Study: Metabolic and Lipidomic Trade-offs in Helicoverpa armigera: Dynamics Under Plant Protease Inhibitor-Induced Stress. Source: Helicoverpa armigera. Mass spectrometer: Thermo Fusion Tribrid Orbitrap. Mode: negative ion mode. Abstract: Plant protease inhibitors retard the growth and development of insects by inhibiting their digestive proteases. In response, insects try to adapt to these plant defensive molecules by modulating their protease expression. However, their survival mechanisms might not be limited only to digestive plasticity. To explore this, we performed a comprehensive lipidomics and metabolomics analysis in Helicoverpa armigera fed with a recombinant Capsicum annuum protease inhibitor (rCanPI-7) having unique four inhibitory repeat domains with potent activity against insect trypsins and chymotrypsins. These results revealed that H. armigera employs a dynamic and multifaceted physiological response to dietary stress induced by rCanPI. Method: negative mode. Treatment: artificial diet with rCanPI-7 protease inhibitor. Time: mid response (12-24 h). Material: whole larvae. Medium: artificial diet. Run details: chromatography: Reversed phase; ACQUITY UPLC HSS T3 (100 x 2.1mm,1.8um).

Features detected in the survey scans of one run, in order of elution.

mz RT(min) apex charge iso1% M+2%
323.1865 15.84 1.0e4 - - -
446.9063 15.84 9.5e3 - - -
338.1974 15.87 5.9e4 - - -
361.1635 15.87 4.6e4 - - -
286.8618 15.87 1.7e4 - - -
261.1346 15.87 1.5e4 - - -
550.7803 15.90 1.5e4 - - -
312.9730 15.90 1.2e4 - - -
310.1742 15.90 1.0e4 - - -
228.9031 15.96 2.9e4 - - -
339.2005 16.07 1.8e4 - - -
387.1512 16.07 1.0e4 - - -
230.9001 16.13 2.0e4 - - -
315.2543 16.13 1.3e4 - - -
366.8751 16.16 5.1e4 - - -
356.8465 16.16 1.4e4 - - -
688.7527 16.16 9.7e3 - - -
827.5653 16.19 1.2e4 - - -
517.8434 16.22 1.4e4 - - -
420.2509 16.22 1.3e4 - - -
890.7185 16.22 1.0e4 - - -
298.8876 16.25 5.0e4 - - -
422.8370 16.25 2.6e4 - - -
530.9470 16.25 1.6e4 - - -
548.7835 16.25 1.2e4 - - -
482.7927 16.25 1.2e4 - - -
364.8781 16.28 8.4e4 - - -
296.8906 16.28 7.4e4 - - -
536.9033 16.28 1.1e4 - - -
429.1511 16.31 2.1e4 - - -
323.9096 16.31 2.1e4 - - -
462.9595 16.31 1.5e4 - - -
362.1669 16.31 1.1e4 - - -
434.8628 16.34 7.7e4 1 8 16
527.8724 16.34 4.1e4 - - -
490.8245 16.34 4.0e4 - - -
354.8493 16.34 1.6e4 - - -
253.1447 16.34 1.5e4 - - -
391.8972 16.37 2.6e4 - - -
375.9104 16.37 2.3e4 - - -
585.8313 16.37 1.5e4 - - -
461.8818 16.37 1.2e4 - - -
473.2831 16.37 1.1e4 - - -
257.1760 16.37 1.1e4 - - -
368.8721 16.37 1.0e4 - - -
888.7211 16.37 9.8e3 - - -
968.7345 16.40 1.7e4 - - -
494.8184 16.40 1.4e4 - - -
752.7462 16.40 1.3e4 - - -
639.8289 16.40 1.2e4 - - -
516.8272 16.40 1.0e4 - - -
292.9870 16.40 9.5e3 - - -
840.7915 16.43 8.8e4 - - -
626.7999 16.43 5.6e4 - - -
595.8600 16.43 3.9e4 - - -
379.2691 16.43 3.3e4 1 24 -
597.8566 16.43 1.8e4 - - -
288.8589 16.43 1.8e4 - - -
684.7587 16.43 1.5e4 - - -
359.0988 16.43 1.3e4 - - -
328.1689 16.43 1.2e4 - - -
587.8281 16.43 1.1e4 - - -
449.8558 16.43 1.1e4 - - -
492.8215 16.46 3.6e4 - - -
900.7472 16.46 2.8e4 - - -
424.8340 16.46 2.3e4 - - -
686.7557 16.46 1.9e4 - - -
504.8471 16.46 1.7e4 - - -
519.8405 16.46 1.1e4 - - -
584.8153 16.46 1.1e4 - - -
582.5308 16.49 1.7e4 - - -
562.8060 16.49 1.5e4 - - -
360.9746 16.49 1.3e4 - - -
1036.7220 16.49 1.2e4 - - -
633.1142 16.49 1.1e4 - - -
830.7628 16.52 3.2e4 - - -
789.7944 16.52 1.2e4 - - -
720.7906 16.52 1.1e4 - - -
832.7598 16.55 3.2e4 - - -
491.3601 16.55 2.2e4 - - -
754.7433 16.55 1.5e4 - - -
1104.7098 16.55 9.9e3 - - -
842.7886 16.58 5.4e4 - - -
560.8091 16.58 4.4e4 - - -
610.5621 16.58 2.3e4 - - -
822.7310 16.58 1.4e4 - - -
877.8405 16.58 1.3e4 - - -
297.1532 16.58 1.1e4 - - -
934.7806 16.58 1.0e4 - - -
666.8066 16.58 9.9e3 - - -
696.7845 16.61 4.6e4 - - -
572.8343 16.61 1.8e4 - - -
630.7937 16.61 1.6e4 - - -
569.8445 16.61 1.6e4 - - -
311.2022 16.61 1.3e4 - - -
1034.7252 16.61 1.2e4 - - -
820.7339 16.61 1.2e4 - - -
376.9110 16.61 1.1e4 - - -
665.8446 16.61 1.1e4 - - -
733.8333 16.61 1.0e4 - - -
